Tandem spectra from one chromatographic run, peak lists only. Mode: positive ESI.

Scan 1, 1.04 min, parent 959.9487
mz,intensity
945.8837,744
892.4275,999
860.3644,829
833.1737,893
823.5217,787
821.3584,850
820.6000,829
737.0424,808
668.7043,787

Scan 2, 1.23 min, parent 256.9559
mz,intensity
256.9578,159
254.9409,135
243.1336,88
196.9577,219
182.8351,96
180.9428,135
179.9488,111
178.9460,999
176.9548,135
134.9558,791
109.1119,94
101.9386,88
95.0869,83
53.0608,88

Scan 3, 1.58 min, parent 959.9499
mz,intensity
959.9623,999
877.9256,74
867.6828,92
865.7902,76
850.3522,74
845.1714,85
815.1298,98
797.1094,72
792.1386,78
791.3826,87
769.7966,68
636.3363,118
221.1099,85
133.9840,72

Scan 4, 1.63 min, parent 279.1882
mz,intensity
272.9139,824
263.1262,877
262.1102,877
219.1903,877
203.1019,789
202.0622,947
198.8948,789
187.0790,859
162.9718,789
141.0010,999
139.0744,789
137.0049,894
135.9447,894
120.9070,806

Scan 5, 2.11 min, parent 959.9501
mz,intensity
957.9428,545
940.9811,863
880.1390,863
870.8344,908
838.2890,863
828.1833,817
746.6049,999
455.3015,953
429.3023,976
414.3581,885
199.0915,885

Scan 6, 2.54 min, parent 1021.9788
mz,intensity
946.9849,81
945.0005,183
943.9888,999
923.7038,72
906.2570,77
892.0294,84
855.9742,72
823.0079,95
805.8831,77
718.0176,76
700.1943,93
559.4970,100
553.5294,70
383.2624,95

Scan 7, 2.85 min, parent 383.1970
mz,intensity
381.1872,999
365.1921,153
347.1859,133
345.1612,134
329.1750,167
295.1152,120
265.1419,134
265.1002,120
264.1345,121
251.1302,168
249.1082,130
223.0972,127
173.0961,129
165.0899,147

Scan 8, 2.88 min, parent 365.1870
mz,intensity
363.1778,999
347.1849,500
345.1725,357
329.1772,472
287.1231,282
285.1478,273
277.1028,481
247.1367,261
222.0876,279
213.1275,261
205.1226,261
189.0908,273
149.0602,282
125.0608,304

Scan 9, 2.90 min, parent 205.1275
mz,intensity
205.1308,999
203.0169,60
199.0746,70
189.1606,88
180.9863,74
179.1272,134
179.0521,63
178.1193,317
176.1273,73
162.9718,135
162.0659,71
145.0642,84
128.0513,63
92.0165,64

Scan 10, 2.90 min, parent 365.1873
mz,intensity
365.1924,999
363.1758,527
349.1975,213
347.1890,347
345.1645,138
329.1805,116
327.1506,106
313.1834,156
285.1512,112
247.1279,112
171.1177,185
141.0670,121
129.0676,110
109.0648,147

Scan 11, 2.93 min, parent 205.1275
mz,intensity
205.1302,999
189.1627,95
179.1223,66
178.1190,345
173.1257,58
171.9832,54
163.0250,53
161.0956,53
148.0688,54
147.1186,46
147.0795,70
136.0330,48
134.0555,50
115.0576,51

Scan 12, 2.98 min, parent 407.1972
mz,intensity
407.2032,999
405.1891,664
391.2068,124
371.1919,124
359.1486,127
345.1939,112
321.1382,187
263.1255,181
263.0913,153
241.1790,134
221.1200,130
207.0978,155
190.0992,128
179.1079,149

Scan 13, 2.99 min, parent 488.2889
mz,intensity
486.1869,963
486.0887,650
470.2852,807
425.2086,566
391.1063,614
374.6956,735
367.2474,566
361.1626,626
360.1307,638
291.1241,999
267.0862,590
227.0385,626
181.0549,626
145.1072,626

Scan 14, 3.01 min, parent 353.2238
mz,intensity
353.2281,999
351.2137,938
351.1732,146
351.1208,116
319.2235,91
275.1212,126
271.1477,100
226.7985,88
195.1012,88
173.1151,95
157.0877,88
147.0851,98
131.0809,140
105.0709,86

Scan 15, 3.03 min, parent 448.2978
mz,intensity
448.2949,846
445.1735,316
431.2010,337
430.2958,429
413.2759,710
412.2828,999
411.1672,346
401.1608,342
388.2224,289
368.1975,293
253.1085,289
173.1465,298
151.0601,412
112.0796,298

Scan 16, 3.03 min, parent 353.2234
mz,intensity
351.2130,999
333.2030,281
315.1889,138
297.1799,170
289.2186,130
271.1411,128
235.0964,117
195.1012,159
195.0039,115
189.0933,136
165.0539,117
149.0827,117
135.0851,134
107.0508,145

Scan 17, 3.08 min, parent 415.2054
mz,intensity
415.2091,999
413.1935,182
412.2346,204
412.2054,107
359.1306,103
331.1135,116
324.1499,107
233.1155,99
213.0665,165
196.0923,101
195.1013,163
195.0708,97
193.0864,97
153.1235,105

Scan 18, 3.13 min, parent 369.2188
mz,intensity
369.2240,999
367.2093,155
367.1352,114
335.2238,39
333.2054,39
291.1519,35
281.1348,168
279.1213,55
252.1297,35
251.1253,84
210.1174,40
209.1152,208
195.1016,80
135.0800,42

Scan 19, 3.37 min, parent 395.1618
mz,intensity
393.2218,999
392.2137,256
333.2009,204
329.1683,193
319.1490,275
305.1349,243
265.1029,397
263.0890,270
225.0738,698
223.1284,251
205.0894,204
193.0898,227
189.1235,193
165.0523,360

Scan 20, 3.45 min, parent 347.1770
mz,intensity
345.2082,446
345.1665,411
331.1844,329
330.1729,287
301.1421,843
262.1150,361
261.1124,999
221.0803,315
219.1379,425
218.0905,301
166.0618,333
165.0542,485
119.0844,276
107.0847,308

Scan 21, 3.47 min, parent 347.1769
mz,intensity
345.1656,466
332.1948,660
331.1841,497
315.1908,461
313.1859,533
267.1545,461
261.1086,994
221.0749,674
220.1057,999
219.0987,723
218.0906,714
205.0832,940
192.0756,411
145.1038,429

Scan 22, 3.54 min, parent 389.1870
mz,intensity
389.1895,447
344.1565,270
343.1505,999
325.1371,208
303.1151,321
291.1947,175
285.1451,244
233.1133,187
231.1000,290
199.0703,248
193.0840,235
192.0709,194
191.0685,487
151.0358,210

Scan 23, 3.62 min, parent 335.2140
mz,intensity
333.2035,999
319.2308,427
318.2230,595
317.2129,488
315.1968,595
299.1980,518
287.1948,427
223.1180,473
187.0572,435
167.0854,473
151.1140,412
137.0585,442
133.1031,648
128.0678,427

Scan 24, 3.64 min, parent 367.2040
mz,intensity
367.2094,999
365.1929,65
333.2029,371
331.1848,45
279.1193,115
277.1039,104
237.0735,75
235.1325,48
222.1152,54
221.1144,202
208.1031,107
207.0998,575
205.1231,62
195.0995,50

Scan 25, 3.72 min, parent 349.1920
mz,intensity
349.1935,999
347.1800,345
332.1971,142
315.1883,156
277.2083,161
269.1295,146
261.1444,171
259.0933,332
229.1155,171
221.1326,137
220.1056,242
207.0946,135
195.0707,159
165.0535,157

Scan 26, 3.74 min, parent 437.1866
mz,intensity
437.1924,999
435.2233,120
419.2582,109
402.2946,73
389.2091,73
335.1967,76
302.3207,75
295.2921,78
285.0335,78
253.0896,88
245.0737,80
211.0608,122
175.1137,71
169.0256,73

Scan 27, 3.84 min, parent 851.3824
mz,intensity
511.2602,66
443.2424,112
440.1993,77
439.1925,180
438.1945,235
437.6638,80
437.1927,999
429.7390,91
353.1620,72
332.2006,74
292.1912,72
292.1232,65
177.0892,65
158.9617,79

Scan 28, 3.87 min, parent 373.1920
mz,intensity
371.1853,999
289.1441,917
287.1251,826
285.1043,436
277.2150,503
206.0876,857
205.0893,548
193.1213,728
191.0686,601
188.0766,458
164.0506,466
149.0560,578
147.1087,458
117.0760,496

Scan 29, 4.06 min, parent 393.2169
mz,intensity
393.2173,639
359.2224,263
358.1994,228
357.2000,281
306.1392,305
305.1359,255
304.1263,222
303.1242,307
287.1602,216
248.1304,164
247.1271,164
193.0826,999
191.0674,144
151.0369,259

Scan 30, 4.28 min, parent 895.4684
mz,intensity
462.2387,80
460.2351,338
459.2340,999
399.2107,126
339.1921,130
331.1529,67
322.1866,205
321.1804,108
316.0734,66
289.1338,65
251.1395,100
237.1222,65
200.0780,65
190.0688,82

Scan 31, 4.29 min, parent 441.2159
mz,intensity
406.7078,343
382.2028,527
381.2025,999
380.7646,405
375.1502,349
359.2124,356
323.1937,540
323.1150,356
318.1470,313
297.1129,331
291.1929,325
203.1018,307
177.0945,349
174.1326,337

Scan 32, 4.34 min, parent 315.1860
mz,intensity
315.1906,999
313.2094,114
313.1764,604
307.1709,96
281.0188,96
279.2281,274
273.1868,121
269.2046,107
260.2157,99
253.1993,143
236.1090,92
235.0643,92
195.1346,134
181.1272,99

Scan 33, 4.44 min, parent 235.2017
mz,intensity
235.2045,999
217.1945,660
213.1097,149
195.0678,145
175.1477,147
174.1482,139
163.1467,117
162.0782,111
145.1022,111
138.0457,115
137.1336,161
135.1158,202
125.0985,123
121.1018,178

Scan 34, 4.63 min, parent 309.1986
mz,intensity
293.2083,339
291.1967,287
277.2083,240
252.1974,210
247.2064,213
235.1311,639
223.1307,268
221.1151,248
205.0848,202
195.1327,216
194.1287,551
193.1214,202
149.0932,702
121.0627,999

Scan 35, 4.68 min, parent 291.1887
mz,intensity
291.1927,999
289.2054,25
289.1744,56
289.1210,34
273.2149,67
273.1836,50
264.0277,24
245.1550,22
227.0726,27
216.1119,26
205.9968,23
160.1330,52
152.9447,30
127.0787,24

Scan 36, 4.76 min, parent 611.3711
mz,intensity
343.1787,332
326.1712,153
325.1690,377
308.1593,149
307.1582,999
257.1051,339
239.0949,426
229.0751,718
227.1014,196
225.0813,264
211.0647,937
199.0639,202
181.0502,155
147.0146,224

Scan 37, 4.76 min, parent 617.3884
mz,intensity
333.1977,82
332.1858,295
331.1841,999
329.1713,103
314.1746,120
313.1719,155
313.0872,68
309.1963,80
271.0822,74
257.1100,136
245.1152,68
218.0818,77
217.0807,62
103.9853,64

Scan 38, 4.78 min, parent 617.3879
mz,intensity
495.2542,71
335.2136,73
333.2061,182
332.1880,304
331.1864,999
313.1705,166
295.1142,63
257.1127,189
217.0798,77
188.0771,139
187.0685,113
172.9868,59
165.0540,63
159.0406,59

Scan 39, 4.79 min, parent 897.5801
mz,intensity
612.3836,428
611.3827,718
507.2938,109
479.2636,219
383.1718,129
343.1799,205
331.1841,138
326.1714,194
325.1666,416
307.1577,999
257.1064,166
239.0951,143
229.0750,216
211.0635,445

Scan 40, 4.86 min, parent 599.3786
mz,intensity
317.2106,43
314.1824,32
313.1742,358
311.2090,140
310.2059,999
309.2034,646
291.1935,74
208.1056,112
207.0989,208
195.0991,29
181.0789,33
166.0947,28
150.0941,33
149.0934,87

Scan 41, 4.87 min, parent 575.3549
mz,intensity
310.2069,22
309.2018,146
293.2029,34
292.1961,171
291.1931,999
289.1795,24
289.1513,75
233.0927,27
207.0986,29

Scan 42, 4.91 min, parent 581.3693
mz,intensity
578.3898,74
465.3011,84
451.2878,79
334.1222,69
325.2110,74
314.1747,79
313.1702,194
310.2064,108
293.2029,255
292.1962,501
291.1928,999
275.1970,66
251.1175,70
207.0982,152

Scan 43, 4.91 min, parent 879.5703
mz,intensity
599.3885,172
594.3718,155
593.3693,545
576.3719,177
575.3663,113
480.2741,413
479.2741,185
367.1937,183
343.1719,172
326.1697,175
325.1670,537
313.1705,345
307.1587,999
291.1782,153

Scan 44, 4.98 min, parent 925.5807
mz,intensity
924.0054,66
923.0096,452
922.0099,999
789.9845,81
641.3884,86
640.3881,103
639.3810,195
355.1829,113
331.1841,88
313.1748,102
307.1569,72
229.0797,115
217.0811,83
211.0605,69

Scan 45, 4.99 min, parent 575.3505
mz,intensity
310.2083,78
309.2024,134
293.1941,89
292.1987,239
291.1942,999
290.1499,83
289.1824,108
281.1420,94
258.2767,80
219.1341,80
208.0957,78
207.0945,152
155.1008,85
107.0940,85

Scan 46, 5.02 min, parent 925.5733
mz,intensity
924.0186,84
923.0112,340
922.0089,999
789.9941,103
678.9805,47
677.9680,47
639.3702,37
565.9587,45
451.9643,45
417.0354,34
315.1720,39
307.1576,46
306.0205,30
211.0659,39

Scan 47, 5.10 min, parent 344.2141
mz,intensity
342.2028,38
326.2080,110
311.2657,30
299.6756,39
231.1192,125
230.1146,999
229.1202,41
225.9421,31
218.1150,56
216.1004,73
204.0986,33
188.0984,40
165.1281,30
134.0439,31

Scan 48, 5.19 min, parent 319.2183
mz,intensity
317.2067,999
317.1658,430
317.1189,830
317.0806,753
301.2195,661
299.2009,938
210.1018,515
201.1239,569
197.9835,446
167.1136,461
166.9335,477
157.1002,530
149.1216,446
148.1195,569

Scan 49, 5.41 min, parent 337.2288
mz,intensity
335.2188,999
334.2388,410
319.2633,525
319.2265,606
303.2348,266
296.2161,260
291.2058,294
279.0736,248
276.2017,266
233.9883,254
208.9120,294
199.1137,266
151.1090,254
133.0686,318

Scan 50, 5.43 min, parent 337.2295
mz,intensity
335.3349,662
335.2226,999
335.1683,883
317.1842,999
316.9517,568
304.1019,557
295.9490,599
277.1783,536
258.2835,873
230.2042,568
190.1567,526
161.1321,967
145.0784,578
116.9610,557

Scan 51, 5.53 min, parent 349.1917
mz,intensity
347.2550,999
347.1665,723
329.0196,670
291.0662,723
279.1574,933
263.2021,723
251.2027,789
226.0677,631
212.0536,775
203.0053,644
152.9692,697
151.1090,749
109.8572,841
95.0486,644

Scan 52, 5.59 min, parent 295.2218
mz,intensity
295.2239,397
293.2361,155
293.2066,119
277.2143,408
259.2115,116
249.1480,207
221.1881,125
208.1778,198
207.1749,999
165.1294,130
160.1316,226
149.1329,174
149.0194,113
95.0506,138

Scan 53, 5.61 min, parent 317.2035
mz,intensity
315.2269,728
315.1948,999
315.1008,379
301.2171,516
299.2014,233
275.1688,266
249.9179,246
249.2224,329
219.1341,212
212.9297,233
202.1384,237
200.0724,221
171.0029,233
155.0602,345

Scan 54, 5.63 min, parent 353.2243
mz,intensity
335.2159,195
321.1984,302
319.2249,449
287.2028,145
277.2281,123
263.1989,248
236.1688,218
235.1668,999
195.1052,163
179.0660,185
156.0393,129
151.1481,129
133.0663,119
95.0848,117

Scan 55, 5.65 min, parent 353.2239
mz,intensity
351.2981,229
351.2185,268
335.2150,619
333.1740,204
320.2234,173
319.2256,304
315.2142,193
313.1637,232
291.1375,198
263.1976,650
236.1767,271
235.1660,999
156.0432,184
124.0512,254

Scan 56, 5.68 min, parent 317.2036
mz,intensity
315.2231,999
315.1938,977
315.1042,264
250.2288,225
241.2096,225
191.0117,420
190.2334,221
156.0616,272
150.1416,229
141.0930,229
133.0662,225
131.0512,242
113.0615,242
111.0117,234

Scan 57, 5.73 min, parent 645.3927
mz,intensity
645.3915,88
643.3535,68
369.1981,68
352.2050,69
336.7650,55
336.2199,280
335.2188,999
333.2031,80
333.1719,98
318.2166,113
317.2054,262
247.1295,195
207.1009,227
195.0948,72

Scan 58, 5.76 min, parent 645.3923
mz,intensity
351.1848,84
337.2319,71
336.2228,304
335.2178,999
333.1792,96
318.2118,85
317.2102,139
247.1309,79
245.0921,73
208.1051,141
207.0996,408
195.0984,205
166.0999,72
165.0549,69

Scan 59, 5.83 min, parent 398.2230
mz,intensity
368.1861,712
351.1850,999
337.2072,936
322.2449,986
303.0339,674
288.1493,749
271.1674,637
259.1669,624
245.1383,936
241.2871,662
211.0318,649
181.0575,674
149.1386,637
101.0062,662

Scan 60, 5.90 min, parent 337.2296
mz,intensity
335.2181,999
319.2267,107
318.2201,133
293.2363,99
273.1799,83
258.2819,229
251.1053,88
248.1381,135
247.1297,468
243.1826,83
207.0716,84
179.1476,84
177.1008,109
133.0638,96

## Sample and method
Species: Cyanobacteria
Mass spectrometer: maXis
Preparation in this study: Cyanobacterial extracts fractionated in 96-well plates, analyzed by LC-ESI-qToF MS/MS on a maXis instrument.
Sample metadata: method: LC-ESI-qToF MS/MS, maXis
Dataset: Cyanobacteria
Repository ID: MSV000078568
